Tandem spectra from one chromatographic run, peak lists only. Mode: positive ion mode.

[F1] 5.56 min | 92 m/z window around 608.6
[187.142,71];[572.957,53];[573.285,51];[599.346,999];[600.349,304];[601.354,52];[654.377,336];[655.379,93];[858.928,89];[859.425,60]

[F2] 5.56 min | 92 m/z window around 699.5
[182.077,330];[283.125,976];[284.126,266];[500.197,115];[563.769,171];[572.774,159];[574.291,160];[609.795,111];[623.302,186];[623.788,248];[624.297,107];[631.304,137];[656.384,117];[662.394,222];[674.288,133];[689.322,715];[690.332,303];[704.820,394];[705.329,276];[713.826,624];[714.323,280];[714.819,114];[721.822,120];[725.319,115];[733.318,151];[972.425,201];[972.455,265];[973.438,191];[1073.461,111];[1073.496,277];[1074.504,247];[1116.528,106];[1144.521,999];[1145.526,550];[1146.517,262];[1160.507,212]

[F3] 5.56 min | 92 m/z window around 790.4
[486.281,71];[557.326,55];[626.657,42];[649.623,47];[654.381,73];[674.302,48];[738.341,55];[755.352,43];[756.354,76];[773.377,338];[774.382,97];[787.461,54];[806.383,58];[835.429,450];[836.421,87];[836.448,47];[837.432,57];[838.502,999];[838.577,64];[839.500,52]

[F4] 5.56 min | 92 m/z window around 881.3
[126.056,76];[204.081,107];[486.282,259];[486.304,69];[487.279,67];[487.303,67];[494.296,136];[654.375,249];[654.405,112];[655.368,107];[662.400,147];[710.561,81];[717.492,82];[733.395,82];[744.568,69];[765.598,77];[781.503,78];[838.505,999];[839.496,582];[840.511,136];[845.434,250];[846.437,96];[846.509,303];[846.552,147];[847.534,148];[859.413,71];[860.489,189];[861.460,104];[870.510,82];[872.444,232];[873.394,113];[876.474,68];[878.421,75];[895.513,87];[896.536,141];[899.409,69]

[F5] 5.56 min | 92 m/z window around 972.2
[674.310,84];[773.377,126];[774.372,44];[872.442,155];[873.452,76];[965.983,64];[986.506,61];[1003.534,999];[1004.536,537];[1005.541,171]

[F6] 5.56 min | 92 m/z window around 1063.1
[204.085,166];[614.192,115];[621.257,135];[792.524,145];[810.511,132];[834.485,119];[838.402,135];[838.553,224];[842.966,120];[843.345,120];[856.391,227];[859.391,121];[868.427,122];[882.309,123];[900.458,209];[904.463,171];[916.505,141];[921.409,141];[924.530,118];[945.378,127];[945.423,127];[997.445,285];[998.478,171];[1005.410,123];[1019.426,157];[1020.497,181];[1025.525,999];[1026.510,428];[1026.559,257];[1039.452,133];[1041.447,117];[1041.482,158];[1042.493,117];[1057.459,126];[1063.460,118];[1064.462,118]

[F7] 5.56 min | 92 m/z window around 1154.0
[815.781,591];[860.450,405];[871.650,407];[878.329,613];[884.001,615];[895.373,413];[907.349,415];[916.375,348];[917.402,487];[917.870,627];[918.781,488];[919.705,349];[931.399,351];[943.134,353];[943.960,353];[946.467,424];[958.540,356];[960.854,356];[962.344,357];[964.135,357];[970.386,358];[974.412,359];[990.413,579];[992.350,362];[993.325,652];[994.204,362];[1005.392,729];[1018.343,514];[1021.343,735];[1021.388,661];[1028.361,369];[1030.283,369];[1036.410,999];[1062.375,375];[1065.380,375];[1086.276,379]

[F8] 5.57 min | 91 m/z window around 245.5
[130.062,420];[141.956,255];[146.059,141];[149.021,362];[155.001,135];[182.960,388];[190.938,205];[201.005,188];[205.084,305];[207.029,312];[208.941,219];[209.608,165];[211.602,604];[214.914,236];[215.123,116];[217.105,441];[220.036,131];[223.063,999];[223.987,330];[224.061,220];[224.125,125];[225.050,256];[228.578,547];[230.889,157];[239.089,263];[246.860,125];[249.049,182];[267.059,479];[269.958,122];[279.162,997];[280.169,205];[281.049,546];[282.048,126];[291.796,228];[292.130,114];[292.821,165]

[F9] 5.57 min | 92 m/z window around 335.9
[132.101,142];[175.118,50];[183.110,46];[258.860,49];[281.048,871];[282.048,248];[283.049,164];[292.822,51];[297.080,640];[298.080,185];[299.070,217];[300.176,72];[301.138,320];[302.138,45];[308.086,112];[312.008,96];[313.901,50];[323.136,54];[327.074,50];[335.184,254];[335.518,113];[342.510,121];[343.171,98];[343.505,54];[347.835,999];[348.167,513];[348.503,60];[352.826,51];[353.158,180];[353.489,66];[353.828,58];[355.065,105];[371.100,121];[389.245,64];[674.301,90];[773.374,113]

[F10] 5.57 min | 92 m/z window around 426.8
[157.131,66];[185.126,66];[205.094,46];[214.117,201];[217.079,48];[319.136,79];[327.692,186];[328.193,66];[331.700,50];[375.231,56];[399.257,40];[401.179,71];[418.210,999];[418.721,59];[419.211,211];[419.753,189];[420.255,82];[423.761,40];[486.290,51];[506.271,114];[619.357,89];[654.379,252];[655.382,81];[662.396,58]

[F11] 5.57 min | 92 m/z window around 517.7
[132.100,114];[189.084,54];[217.079,67];[231.167,250];[337.657,56];[373.192,72];[387.191,236];[387.690,72];[436.723,474];[437.223,197];[441.797,93];[445.791,51];[493.269,74];[502.270,999];[502.776,440];[503.275,91];[513.262,162];[513.762,67];[521.244,169];[521.747,62];[529.241,106];[529.746,42];[537.923,51];[538.259,246];[538.763,69];[546.245,43];[557.298,40];[674.306,470];[675.306,137];[756.351,91];[773.377,839];[774.375,305];[775.380,76];[787.459,104];[872.444,226];[873.445,107]

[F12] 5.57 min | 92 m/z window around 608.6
[187.142,142];[215.133,62];[572.965,179];[573.289,161];[573.620,70];[599.348,999];[600.350,335];[601.348,53];[619.356,43];[644.329,42];[645.785,56];[654.377,192];[655.382,83];[858.935,233];[859.437,132];[859.937,80]

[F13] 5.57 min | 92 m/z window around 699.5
[182.078,378];[283.124,956];[537.249,269];[546.242,208];[558.713,204];[572.755,252];[574.122,220];[574.308,246];[623.289,314];[623.802,303];[637.740,191];[657.286,242];[662.379,228];[662.409,347];[674.307,420];[675.319,322];[689.324,565];[697.316,256];[704.833,343];[705.316,522];[713.814,352];[713.845,245];[714.323,339];[722.321,261];[732.805,183];[741.381,191];[972.438,453];[973.461,194];[989.447,187];[1055.485,298];[1073.491,247];[1144.524,999];[1145.525,447];[1146.542,256];[1160.511,248];[1161.519,248]

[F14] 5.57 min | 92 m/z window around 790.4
[654.366,73];[674.306,43];[686.636,50];[756.357,77];[773.375,175];[773.474,42];[774.382,45];[774.503,56];[787.464,51];[835.427,999];[836.434,342];[837.426,105];[838.429,53];[838.494,418]

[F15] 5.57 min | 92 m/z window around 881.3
[486.281,138];[654.380,339];[655.371,135];[662.412,129];[669.604,143];[717.489,141];[727.030,149];[759.550,138];[800.463,142];[810.139,171];[827.412,180];[838.363,138];[838.498,999];[838.537,130];[839.498,461];[840.396,131];[840.493,152];[844.443,131];[845.432,581];[845.467,305];[846.471,341];[846.521,254];[847.459,175];[848.423,146];[850.417,168];[851.417,131];[857.401,205];[858.449,132];[860.457,140];[860.510,213];[861.419,154];[861.480,153];[872.446,272];[873.426,259];[893.148,135];[895.520,135]

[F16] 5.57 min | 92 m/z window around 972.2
[546.247,51];[674.311,75];[675.306,75];[773.379,108];[791.519,57];[872.436,104];[908.800,41];[966.494,42];[986.517,94];[1003.541,999];[1004.538,502];[1005.541,125];[1005.593,68];[1006.544,41]

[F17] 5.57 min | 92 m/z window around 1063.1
[138.050,241];[204.084,264];[819.922,264];[825.380,442];[855.390,240];[862.438,301];[869.489,272];[884.472,275];[885.405,336];[892.683,306];[903.541,308];[910.487,279];[949.437,316];[977.395,289];[987.384,290];[997.468,259];[1006.497,325];[1025.485,427];[1025.533,999];[1026.514,903];[1027.445,296];[1027.501,575];[1028.512,230];[1034.433,511];[1041.468,927];[1042.448,364];[1047.506,598];[1057.495,283];[1059.486,400];[1063.464,301];[1075.508,918];[1076.504,337];[1076.537,286];[1079.471,303];[1091.589,305];[1097.496,374]

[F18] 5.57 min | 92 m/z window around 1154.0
[138.052,513];[204.083,399];[462.163,470];[463.188,418];[827.859,629];[846.369,565];[879.359,432];[889.017,579];[898.434,364];[898.866,364];[901.254,583];[905.995,365];[906.344,439];[909.437,439];[914.899,514];[922.126,516];[936.502,371];[938.138,372];[941.031,372];[942.371,596];[949.388,561];[951.474,374];[965.633,452];[967.122,377];[974.252,379];[986.349,534];[1002.374,999];[1005.470,616];[1022.371,582];[1038.092,626];[1051.405,630];[1062.402,396];[1063.302,396];[1171.593,415];[1176.945,416];[1182.845,417]

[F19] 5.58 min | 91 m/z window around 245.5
[130.062,431];[141.956,216];[146.058,135];[149.020,598];[154.999,149];[182.960,351];[190.933,158];[201.006,214];[205.081,512];[207.029,446];[208.942,202];[209.604,127];[211.095,127];[211.603,876];[214.913,150];[215.123,190];[217.102,484];[219.896,129];[220.039,156];[223.061,999];[223.986,320];[224.062,246];[225.054,160];[228.579,543];[230.889,157];[239.088,260];[241.881,139];[258.886,126];[267.061,517];[273.164,120];[279.160,701];[280.164,138];[281.048,518];[283.049,128];[291.797,410];[292.130,192]

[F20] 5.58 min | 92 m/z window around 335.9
[132.101,100];[281.047,999];[282.050,291];[283.043,160];[297.080,747];[298.080,171];[299.066,266];[300.063,81];[301.139,261];[308.088,141];[312.003,116];[313.897,65];[319.147,64];[323.135,109];[335.183,294];[335.521,96];[343.165,100];[347.834,795];[348.165,354];[348.497,65];[353.157,143];[353.171,67];[353.505,69];[355.066,108];[357.801,86];[363.126,56];[371.100,83];[371.222,87];[371.315,57];[371.823,312];[372.156,154];[377.153,100];[389.243,60];[436.727,54];[674.311,75];[773.369,90]

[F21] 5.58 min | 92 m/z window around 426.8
[205.093,44];[214.116,181];[319.137,72];[327.693,78];[375.231,48];[393.203,61];[401.179,74];[418.209,999];[418.721,57];[419.211,197];[419.754,83];[506.271,105];[619.356,83];[654.376,104]

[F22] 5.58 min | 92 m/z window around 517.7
[132.100,87];[200.136,87];[231.167,156];[248.069,73];[387.190,145];[436.723,325];[437.225,117];[441.795,138];[445.789,71];[502.272,567];[502.770,287];[503.271,83];[513.258,67];[517.221,499];[517.724,229];[518.222,144];[521.243,132];[521.746,58];[529.251,393];[529.750,270];[530.254,103];[534.227,74];[537.925,160];[538.262,999];[538.762,480];[539.257,189];[648.270,134];[674.306,339];[675.305,78];[773.372,564];[774.373,195];[786.371,165];[848.381,246];[849.387,100];[872.441,139];[873.435,65]

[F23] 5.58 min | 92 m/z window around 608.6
[187.141,233];[215.135,110];[572.950,139];[572.973,72];[573.295,163];[573.620,95];[573.956,43];[599.344,999];[600.349,332];[611.303,43];[619.356,120];[620.352,50];[644.330,61];[654.376,273];[655.381,60];[810.405,54];[858.929,352];[859.435,274];[859.934,181];[860.427,59]

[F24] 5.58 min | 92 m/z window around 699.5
[182.077,390];[187.142,853];[283.126,825];[528.240,399];[532.227,416];[537.679,464];[572.777,543];[599.642,441];[602.658,393];[604.629,443];[607.071,460];[607.657,428];[623.281,566];[623.809,450];[641.056,406];[662.377,533];[662.407,636];[663.391,619];[673.119,416];[674.302,935];[675.321,590];[684.199,384];[687.344,455];[689.318,908];[689.349,508];[690.329,929];[704.821,461];[713.818,410];[714.330,999];[729.335,469];[733.797,579];[738.318,653];[853.374,624];[972.413,500];[1144.534,969];[1145.512,971]

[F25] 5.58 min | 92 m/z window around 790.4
[654.371,64];[773.372,94];[773.479,127];[774.388,56];[774.475,58];[787.498,41];[806.372,50];[835.430,999];[836.352,41];[836.430,393];[837.427,83];[838.494,260]

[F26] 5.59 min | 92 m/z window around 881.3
[440.207,202];[462.174,249];[651.506,246];[654.394,222];[655.373,556];[676.506,201];[685.812,202];[695.239,356];[702.192,230];[702.447,205];[720.536,337];[740.899,210];[745.010,316];[756.327,212];[773.399,242];[787.617,203];[792.979,272];[794.591,218];[838.486,999];[838.516,473];[839.389,420];[839.489,934];[845.433,840];[845.474,570];[846.437,295];[846.498,884];[847.490,492];[848.385,365];[851.441,450];[859.457,509];[860.481,396];[861.494,255];[868.491,256];[873.413,228];[898.411,217];[1031.426,279]

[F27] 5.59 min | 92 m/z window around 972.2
[674.297,94];[675.315,99];[680.585,84];[741.580,87];[742.986,98];[747.583,87];[767.956,111];[773.367,245];[787.485,90];[798.418,113];[802.655,102];[825.348,86];[827.645,81];[831.885,81];[855.418,94];[856.411,82];[865.588,88];[872.438,271];[872.473,130];[873.446,148];[878.198,83];[920.416,91];[929.402,110];[945.812,111];[946.409,135];[965.977,137];[966.487,236];[980.492,88];[981.492,88];[985.495,100];[1003.532,921];[1003.560,521];[1004.543,999];[1005.525,152];[1006.533,102];[1014.470,76]

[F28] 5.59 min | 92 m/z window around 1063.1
[416.158,95];[600.285,196];[648.265,98];[719.491,90];[809.528,91];[831.305,134];[832.308,102];[856.409,113];[882.449,143];[883.120,114];[900.407,87];[995.473,101];[1016.408,87];[1025.521,313];[1026.547,123];[1027.517,103];[1033.440,999];[1034.445,533];[1034.525,93];[1035.434,278];[1049.457,135];[1055.417,167];[1056.434,167];[1057.518,94];[1058.488,445];[1059.476,240];[1071.406,94];[1075.497,298];[1075.530,367];[1075.564,115];[1076.516,450];[1076.588,116];[1077.526,126];[1097.480,244];[1097.522,116];[1098.490,128]

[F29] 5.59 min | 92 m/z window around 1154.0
[204.088,402];[288.936,331];[720.623,291];[823.464,373];[850.583,316];[858.594,572];[862.016,509];[866.369,479];[866.675,638];[873.824,384];[885.311,355];[898.435,390];[903.995,521];[908.489,327];[917.281,394];[927.658,891];[935.400,331];[944.396,999];[944.942,533];[947.270,300];[951.418,601];[956.228,335];[968.624,675];[982.339,340];[1002.302,343];[1035.460,698];[1036.422,349];[1045.355,280];[1051.310,351];[1053.437,317];[1065.416,354];[1113.496,723];[1119.461,725];[1138.117,292];[1188.790,299];[1190.689,299]

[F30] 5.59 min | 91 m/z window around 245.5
[130.062,346];[137.960,125];[141.957,340];[146.057,187];[149.021,432];[155.000,233];[182.959,472];[190.936,193];[201.005,180];[202.017,120];[205.083,391];[207.031,332];[208.940,193];[209.603,155];[211.601,599];[212.107,134];[214.914,213];[215.123,168];[217.104,422];[220.034,119];[223.061,999];[223.985,339];[224.063,188];[225.058,125];[228.582,488];[229.090,121];[230.890,220];[239.084,259];[241.885,136];[246.858,135];[258.887,135];[267.060,480];[273.164,116];[279.158,616];[281.050,538];[291.801,242]

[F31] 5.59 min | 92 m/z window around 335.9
[120.078,62];[132.099,69];[281.048,999];[282.050,235];[283.046,140];[297.078,632];[298.077,177];[299.067,261];[301.139,281];[308.085,123];[312.006,110];[313.900,85];[323.133,82];[335.182,89];[347.832,337];[348.167,147];[353.156,124];[353.177,64];[353.494,70];[355.065,82];[357.796,453];[358.135,208];[358.472,97];[359.175,88];[359.508,84];[363.128,133];[366.500,124];[367.159,104];[371.101,76];[371.221,112];[371.825,666];[372.156,355];[372.490,89];[376.813,80];[377.147,167];[377.486,72]

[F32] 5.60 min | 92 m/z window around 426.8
[214.117,185];[217.079,42];[319.136,74];[327.694,85];[375.233,54];[393.205,102];[401.178,69];[418.210,999];[418.718,59];[419.211,203];[419.750,77];[506.269,113];[619.355,98];[654.378,111]

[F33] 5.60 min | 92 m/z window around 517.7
[105.063,186];[110.068,85];[132.099,93];[183.109,83];[200.137,155];[220.071,86];[228.132,88];[248.068,239];[441.796,110];[469.234,108];[517.224,932];[517.726,458];[518.226,197];[521.244,92];[525.214,94];[529.253,628];[529.755,445];[530.254,161];[534.233,160];[538.259,999];[538.764,506];[539.264,168];[584.245,119];[600.277,132];[648.269,281];[649.270,92];[655.278,101];[674.305,119];[773.373,203];[774.373,86];[786.375,550];[787.382,229];[788.376,78];[848.387,430];[849.383,192];[902.344,105]

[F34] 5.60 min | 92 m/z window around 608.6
[187.141,300];[215.136,140];[355.065,56];[437.238,48];[569.206,69];[572.953,210];[572.974,88];[573.290,222];[573.321,50];[573.623,166];[573.966,78];[599.348,999];[600.348,290];[601.352,59];[604.318,41];[619.350,85];[644.327,54];[644.658,52];[645.004,53];[654.381,303];[655.371,47];[656.981,46];[789.437,43];[798.895,48];[810.400,63];[858.922,414];[859.432,359];[859.931,137];[860.446,60];[1075.506,46]

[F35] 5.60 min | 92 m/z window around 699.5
[187.144,811];[283.123,933];[341.009,549];[518.227,546];[520.716,569];[561.681,591];[563.769,706];[564.765,570];[567.666,594];[574.612,598];[585.603,557];[593.653,607];[596.652,679];[597.648,797];[598.049,563];[598.613,985];[602.627,753];[605.634,566];[605.684,614];[608.615,544];[609.624,663];[610.131,805];[619.583,644];[623.298,575];[639.653,679];[657.345,738];[687.339,603];[713.815,999];[714.329,718];[738.337,678];[808.354,545];[857.418,618];[892.934,544];[972.441,658];[1144.525,843];[1160.510,588]

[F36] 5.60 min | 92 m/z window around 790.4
[486.298,54];[568.634,49];[573.665,61];[579.485,49];[585.264,50];[587.638,65];[616.073,46];[630.601,57];[633.567,52];[637.088,78];[654.070,50];[675.597,59];[678.925,48];[689.677,70];[694.033,49];[701.010,49];[756.328,45];[770.370,45];[773.483,371];[774.475,174];[775.498,68];[786.359,55];[786.379,86];[797.364,58];[806.398,177];[806.870,47];[807.405,105];[825.324,53];[825.855,47];[835.429,999];[835.478,127];[836.432,385];[837.438,160];[838.497,327];[838.536,71];[1140.494,66]

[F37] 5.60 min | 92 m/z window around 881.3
[204.084,328];[486.289,229];[670.626,255];[693.479,260];[702.275,261];[706.098,233];[710.599,409];[721.498,412];[725.641,295];[730.444,385];[734.201,267];[746.578,359];[762.522,272];[767.454,273];[767.591,303];[787.585,246];[802.352,248];[838.432,380];[838.489,695];[839.398,412];[839.495,999];[845.464,477];[846.438,271];[846.501,319];[848.382,682];[851.432,511];[858.456,240];[860.470,353];[861.422,289];[861.478,257];[872.320,323];[872.449,372];[874.341,324];[878.430,260];[902.371,230];[925.458,233]

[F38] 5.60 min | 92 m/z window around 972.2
[721.529,138];[721.575,155];[752.016,141];[762.425,124];[767.614,160];[771.971,134];[773.368,322];[781.364,162];[783.591,216];[787.764,217];[791.584,127];[795.450,254];[799.097,127];[801.499,146];[805.605,164];[815.553,165];[819.473,129];[827.965,185];[833.494,130];[839.559,130];[842.950,149];[884.528,153];[932.499,157];[932.568,157];[946.408,148];[946.444,297];[947.450,139];[965.984,220];[966.470,160];[966.540,210];[967.040,160];[989.536,182];[1001.480,163];[1003.529,999];[1003.567,363];[1004.547,579]

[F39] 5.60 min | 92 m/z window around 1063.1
[416.153,87];[469.239,135];[674.279,71];[702.264,145];[703.271,112];[704.276,58];[786.389,66];[831.308,229];[832.313,68];[833.306,83];[848.375,95];[902.345,185];[1033.442,999];[1033.538,75];[1034.448,425];[1035.421,120];[1035.453,219];[1041.391,61];[1055.419,114];[1056.423,89];[1057.426,84];[1057.478,79];[1057.516,96];[1058.414,74];[1058.477,220];[1058.529,81];[1059.480,127];[1059.505,59];[1075.512,726];[1076.513,360];[1077.550,64];[1078.565,77];[1087.363,62];[1097.483,186];[1097.563,83];[1098.488,127]

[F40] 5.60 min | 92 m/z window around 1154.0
[826.475,617];[837.493,580];[866.306,674];[872.409,677];[895.482,771];[896.834,772];[900.362,601];[900.429,859];[901.281,774];[910.491,864];[923.466,783];[941.837,703];[942.495,791];[956.016,885];[961.613,666];[968.320,713];[973.320,625];[995.828,632];[1003.822,680];[1006.397,999];[1011.385,455];[1015.278,456];[1020.335,640];[1034.264,460];[1041.335,462];[1053.438,743];[1059.491,559];[1065.286,560];[1075.362,470];[1075.523,563];[1096.447,474];[1113.439,717];[1113.470,812];[1114.453,574];[1119.500,671];[1162.177,488]

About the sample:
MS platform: TripleTOF 6600
